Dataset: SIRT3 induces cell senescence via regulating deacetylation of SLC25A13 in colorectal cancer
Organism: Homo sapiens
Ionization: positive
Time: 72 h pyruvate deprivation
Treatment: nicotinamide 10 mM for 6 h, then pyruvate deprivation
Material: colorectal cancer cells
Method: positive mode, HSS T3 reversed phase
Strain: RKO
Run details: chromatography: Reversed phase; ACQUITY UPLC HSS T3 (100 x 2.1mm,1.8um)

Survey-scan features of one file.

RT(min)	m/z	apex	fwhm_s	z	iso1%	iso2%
8.03	364.063	3.0e6	4	-	-	-
8.03	376.100	2.9e6	3	-	-	-
8.03	238.083	2.8e6	3	-	-	-
8.03	364.115	2.7e6	3	1	13	-
8.03	222.111	2.6e6	4	-	-	-
8.03	371.603	2.5e6	3	-	-	-
8.03	251.615	2.3e6	3	-	-	-
8.03	119.035	2.3e6	4	-	-	-
8.03	240.093	2.1e6	4	-	-	-
8.03	400.144	2.0e6	3	-	-	-
8.03	253.092	2.0e6	3	-	-	-
8.03	182.080	1.9e6	3	-	-	-
8.03	270.084	1.9e6	3	-	-	-
8.03	466.110	1.9e6	4	-	-	-
8.03	314.089	1.7e6	3	-	-	-
8.03	179.128	1.6e6	3	-	-	-
8.03	278.611	1.6e6	4	-	-	-
8.03	378.079	1.6e6	4	-	-	-
8.03	252.108	1.6e6	3	-	-	-
8.03	401.212	1.5e6	3	-	-	-
8.03	385.170	1.5e6	3	-	-	-
8.03	388.107	1.4e6	4	-	-	-
8.03	330.058	1.3e6	4	-	-	-
8.03	291.068	1.2e6	3	-	-	-
8.03	327.165	1.2e6	3	-	-	-
8.03	355.092	1.2e6	3	-	-	-
8.03	494.197	1.2e6	4	-	-	-
8.03	189.123	1.1e6	4	-	-	-
8.03	374.154	1.1e6	3	-	-	-
8.03	448.110	1.0e6	3	-	-	-
8.03	430.227	1.0e6	3	-	-	-
8.03	356.118	1.0e6	4	-	-	-
8.03	334.087	1.0e6	3	-	-	-
8.03	108.081	1.0e6	6	-	-	-
8.03	335.095	9.9e5	3	-	-	-
8.03	745.197	9.8e5	3	-	-	-
8.03	389.165	9.3e5	4	-	-	-
8.03	204.122	9.3e5	7	-	-	-
8.03	133.049	9.2e5	14	-	-	-
8.03	361.170	9.0e5	3	-	-	-
8.03	199.131	9.0e5	3	-	-	-
8.03	225.122	8.6e5	3	-	-	-
8.03	389.083	8.6e5	3	-	-	-
8.03	458.222	8.5e5	3	-	-	-
8.03	220.646	8.2e5	4	-	-	-
8.03	271.139	8.2e5	5	-	-	-
8.03	193.131	8.2e5	3	-	-	-
8.03	322.652	8.1e5	3	-	-	-
8.03	300.154	8.0e5	3	-	-	-
8.03	244.164	7.9e5	3	-	-	-
8.03	213.122	7.8e5	6	-	-	-
8.03	150.058	7.2e5	5	-	-	-
8.03	150.054	7.2e5	4	-	-	-
8.03	532.168	7.0e5	3	-	-	-
8.03	456.207	6.3e5	3	-	-	-
8.03	413.201	5.9e5	3	-	-	-
8.03	225.086	5.9e5	5	-	-	-
8.04	164.092	4.8e6	3	-	-	-
8.04	472.238	4.6e6	3	1	21	-
8.04	262.164	4.3e6	3	-	-	-
8.04	166.072	3.3e6	5	-	-	-
8.04	285.082	3.2e6	3	-	-	-
8.04	476.186	3.0e6	3	-	-	-
8.04	371.191	2.7e6	3	-	-	-
8.04	351.039	2.2e6	3	-	-	-
8.04	207.638	2.0e6	4	-	-	-
8.04	373.206	2.0e6	3	-	-	-
8.04	131.974	2.0e6	8	-	-	-
8.04	238.597	2.0e6	3	-	-	-
8.04	173.078	2.0e6	4	-	-	-
8.04	341.180	1.9e6	3	-	-	-
8.04	305.079	1.7e6	3	-	-	-
8.04	86.097	1.7e6	6	-	-	-
8.04	399.185	1.7e6	3	-	-	-
8.04	218.138	1.6e6	3	-	-	-
8.04	330.164	1.5e6	3	-	-	-
8.04	314.169	1.3e6	4	-	-	-
8.04	217.154	1.3e6	3	-	-	-
8.04	264.143	1.3e6	4	-	-	-
8.04	253.117	1.3e6	4	-	-	-
8.04	304.094	1.2e6	3	-	-	-
8.04	221.641	1.2e6	3	-	-	-
8.04	328.149	1.1e6	3	-	-	-
8.04	375.113	1.1e6	4	-	-	-
8.04	115.964	9.6e5	5	-	-	-
8.04	236.641	9.5e5	3	-	-	-
8.04	294.173	9.5e5	3	-	-	-
8.04	243.133	9.4e5	3	-	-	-
8.04	329.180	9.2e5	3	-	-	-
8.04	189.113	8.7e5	4	-	-	-
8.04	332.180	8.2e5	5	-	-	-
8.04	111.968	8.1e5	7	-	-	-
8.04	422.121	7.5e5	5	-	-	-
8.04	316.149	7.1e5	3	-	-	-
8.04	128.045	5.7e5	7	-	-	-
8.06	614.275	4.0e6	3	-	-	-
8.06	461.131	2.4e6	3	-	-	-
8.06	316.221	2.0e6	3	-	-	-
8.06	151.096	1.8e6	3	-	-	-
8.06	334.159	1.8e6	3	-	-	-
8.06	215.138	1.3e6	5	-	-	-
8.06	99.512	1.3e6	9	-	-	-
8.06	375.186	1.3e6	4	-	-	-
8.06	241.073	9.9e5	4	-	-	-
8.06	357.211	9.7e5	3	-	-	-
8.06	290.170	3.8e5	3	-	-	-
8.07	434.121	4.2e6	3	-	-	-
8.07	172.060	4.2e6	4	-	-	-
8.07	208.132	4.0e6	3	-	-	-
8.07	122.096	3.8e6	5	-	-	-
8.07	220.063	3.7e6	4	-	-	-
8.07	247.101	3.2e6	3	2	24	-
8.07	394.126	3.1e6	4	-	-	-
8.07	138.091	3.1e6	3	-	-	-
8.07	485.356	2.9e6	5	1	25	-
8.07	378.131	2.5e6	4	-	-	-
8.07	144.047	2.3e6	3	-	-	-
8.07	493.105	2.1e6	4	-	-	-
8.07	216.086	1.8e6	3	-	-	-
8.07	259.091	1.7e6	4	-	-	-
8.07	322.105	1.6e6	3	-	-	-
8.07	362.154	1.5e6	7	-	-	-
8.07	367.196	1.4e6	4	-	-	-
8.07	276.100	1.3e6	4	-	-	-
8.07	260.159	1.1e6	8	-	-	-
8.07	390.185	1.1e6	3	-	-	-
8.07	255.133	8.9e5	3	-	-	-
8.07	425.201	7.0e5	3	-	-	-
8.07	360.138	5.4e5	5	-	-	-
8.09	250.127	4.9e6	3	-	-	-
8.09	248.131	4.3e6	4	-	-	-
8.09	204.086	3.6e6	4	-	-	-
8.09	664.168	3.0e6	3	-	-	-
8.09	158.080	2.2e6	4	-	-	-
8.09	220.081	2.0e6	3	-	-	-
8.09	226.070	1.3e6	3	-	-	-
8.09	351.120	9.6e5	3	-	-	-
8.09	154.049	5.2e5	12	-	-	-
8.09	346.195	3.6e5	5	-	-	-
8.10	243.096	4.3e6	3	-	-	-
8.10	93.070	4.1e6	4	-	-	-
8.10	82.065	3.7e6	183	-	-	-
8.10	279.099	2.8e6	3	-	-	-
8.10	378.093	2.6e6	5	-	-	-
8.10	184.107	2.0e6	3	-	-	-
8.10	449.222	2.0e6	4	-	-	-
8.10	132.052	1.7e6	3	-	-	-
8.10	304.131	1.7e6	3	-	-	-
8.10	384.770	1.5e6	5	-	-	-
8.10	102.046	1.5e6	3	-	-	-
8.10	336.154	1.5e6	3	-	-	-
8.10	154.060	1.2e6	3	-	-	-
8.10	483.119	1.2e6	3	-	-	-
8.10	119.068	1.1e6	3	-	-	-
8.10	148.075	1.1e6	3	-	-	-
8.10	264.100	8.4e5	3	-	-	-
8.10	362.100	8.2e5	9	-	-	-
8.10	112.050	8.0e5	4	-	-	-
8.10	139.086	7.2e5	8	-	-	-
8.11	79.054	4.8e6	4	-	-	-
8.11	256.849	4.4e6	5	3	45	-
8.11	121.078	3.6e6	3	-	-	-
8.11	83.061	3.1e6	4	-	-	-
8.11	328.137	2.9e6	4	-	-	-
8.11	119.073	2.6e6	3	-	-	-
8.11	283.121	2.6e6	3	-	-	-
8.11	121.065	2.3e6	4	-	-	-
8.11	105.070	2.1e6	3	-	-	-
8.11	221.169	2.0e6	4	-	-	-
8.11	219.133	1.8e6	6	-	-	-
8.11	144.080	1.8e6	3	-	-	-
8.11	199.987	1.7e6	52	-	-	-
8.11	344.180	1.7e6	5	-	-	-
8.11	311.122	1.5e6	4	-	-	-
8.11	246.144	1.3e6	7	-	-	-
8.11	601.331	1.2e6	3	-	-	-
8.11	274.175	4.8e5	5	-	-	-
8.13	263.683	2.8e6	4	-	-	-
8.13	192.137	2.8e6	3	-	-	-
8.13	242.174	2.6e6	3	-	-	-
8.13	312.190	2.3e6	4	-	-	-
8.13	120.044	1.9e6	5	-	-	-
8.13	268.117	1.9e6	4	-	-	-
8.13	96.841	1.7e6	6	-	-	-
8.13	419.121	1.5e6	3	-	-	-
8.13	358.195	1.5e6	3	-	-	-
8.13	404.110	1.2e6	3	-	-	-
8.13	144.982	1.0e6	4	-	-	-
8.13	238.077	5.2e5	6	-	-	-
8.14	267.096	4.6e6	4	-	-	-
8.14	447.152	4.5e6	4	1	19	-
8.14	621.190	4.5e6	3	2	71	-
8.14	827.918	4.0e6	4	3	164	-
8.14	585.371	4.0e6	4	1	38	-
8.14	189.123	3.6e6	4	-	-	-
8.14	217.104	2.8e6	3	-	-	-
8.14	475.147	2.4e6	4	-	-	-
8.14	258.661	2.1e6	4	-	-	-
8.14	584.203	1.9e6	4	-	-	-
8.14	203.138	1.8e6	6	-	-	-
